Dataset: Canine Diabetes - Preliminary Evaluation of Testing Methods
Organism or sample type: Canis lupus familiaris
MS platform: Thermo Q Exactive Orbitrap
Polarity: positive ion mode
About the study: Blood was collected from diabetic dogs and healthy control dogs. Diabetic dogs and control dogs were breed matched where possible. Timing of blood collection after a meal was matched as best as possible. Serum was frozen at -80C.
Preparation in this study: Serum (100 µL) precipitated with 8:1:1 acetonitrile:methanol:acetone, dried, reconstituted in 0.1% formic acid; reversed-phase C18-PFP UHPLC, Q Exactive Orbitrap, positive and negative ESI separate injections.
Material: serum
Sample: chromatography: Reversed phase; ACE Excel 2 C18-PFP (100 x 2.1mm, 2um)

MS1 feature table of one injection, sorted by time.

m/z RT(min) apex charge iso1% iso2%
220.0486 1.10 2.1e5 - - -
202.0381 1.11 1.0e6 - - -
390.1894 1.11 6.1e5 - - -
235.1647 1.11 4.5e5 - - -
146.0921 1.11 3.7e5 - - -
261.0938 1.11 2.1e5 - - -
101.0598 1.11 1.2e6 - - -
148.0961 1.11 8.5e5 - - -
100.0753 1.11 3.6e5 - - -
273.1108 1.11 3.2e5 - - -
319.1169 1.12 5.3e5 - - -
245.1601 1.12 2.4e5 - - -
88.0869 1.12 2.4e5 - - -
126.9981 1.12 2.2e5 - - -
321.1144 1.12 3.1e5 - - -
247.0782 1.12 3.0e5 - - -
109.5206 1.12 7.0e5 - - -
239.0996 1.12 4.0e5 - - -
231.0968 1.12 4.0e5 - - -
143.0316 1.12 2.4e5 - - -
162.9974 1.12 1.8e5 - - -
205.0015 1.13 3.5e5 - - -
182.0781 1.13 4.2e5 - - -
255.0965 1.13 4.0e5 - - -
130.0078 1.13 3.3e5 - - -
121.0274 1.13 2.3e5 - - -
176.0912 1.13 2.0e5 - - -
123.0552 1.13 1.8e5 - - -
70.0125 1.13 9.6e5 - - -
118.5254 1.13 3.5e5 - - -
111.0392 1.13 1.7e5 - - -
91.0274 1.14 5.7e5 - - -
102.0548 1.14 5.5e5 - - -
126.0660 1.14 6.4e5 - - -
128.0190 1.14 3.9e5 - - -
206.0839 1.14 2.0e5 - - -
150.0140 1.14 3.6e5 - - -
148.0602 1.14 3.1e5 - - -
125.0597 1.14 1.9e5 - - -
176.9714 1.14 1.7e5 - - -
116.9665 1.15 2.9e5 - - -
128.0816 1.15 8.7e5 1 6 -
84.9596 1.15 8.2e5 - - -
120.9805 1.15 4.7e5 - - -
153.0655 1.15 2.1e5 - - -
99.0031 1.16 1.9e5 - - -
242.1126 1.16 1.8e5 - - -
104.0705 1.16 1.3e6 1 5 -
126.0521 1.16 5.0e5 - - -
161.9689 1.16 1.7e5 - - -
124.5257 1.17 3.7e5 - - -
176.1025 1.17 7.4e5 1 7 -
151.0597 1.17 1.1e6 1 5 9
133.0494 1.17 7.3e5 - - -
230.1128 1.17 4.0e5 1 11 -
173.0917 1.17 3.4e5 - - -
162.0070 1.17 2.4e5 - - -
168.0862 1.17 2.1e5 - - -
142.0860 1.18 3.9e5 - - -
155.0281 1.18 6.0e5 - - -
100.0391 1.18 3.5e5 - - -
198.0967 1.18 3.1e5 - - -
203.1133 1.18 2.3e5 - - -
188.0914 1.18 1.9e5 - - -
194.0478 1.18 1.9e5 - - -
111.0804 1.18 1.8e5 - - -
110.0123 1.19 6.2e5 - - -
146.9962 1.19 6.0e5 - - -
128.9857 1.19 5.6e5 - - -
76.0393 1.19 4.0e5 - - -
219.0169 1.19 3.8e5 - - -
190.9632 1.19 3.7e5 - - -
104.0220 1.19 2.8e5 - - -
162.0757 1.19 2.5e5 - - -
255.1080 1.19 2.4e5 - - -
159.0135 1.19 2.2e5 - - -
92.0257 1.19 2.0e5 - - -
171.0241 1.19 1.9e5 - - -
185.9840 1.19 1.8e5 - - -
74.0235 1.19 1.4e6 - - -
170.0121 1.19 1.4e6 - - -
94.5151 1.19 1.3e6 - - -
188.0226 1.19 1.3e6 1 6 -
170.0784 1.19 1.2e6 - - -
139.5309 1.19 1.0e6 - - -
174.0757 1.19 8.3e5 1 9 -
152.0016 1.19 8.1e5 - - -
115.5300 1.19 7.5e5 - - -
119.5192 1.19 4.0e5 - - -
265.0224 1.19 3.9e5 - - -
187.1073 1.19 3.8e5 - - -
110.9752 1.19 2.9e5 - - -
205.1177 1.19 2.8e5 - - -
85.5096 1.19 2.8e5 - - -
237.0274 1.19 2.5e5 - - -
201.0065 1.19 2.3e5 - - -
116.5282 1.19 1.8e5 - - -
112.5257 1.19 5.5e5 - - -
226.0374 1.19 2.9e5 - - -
177.0241 1.19 2.6e5 - - -
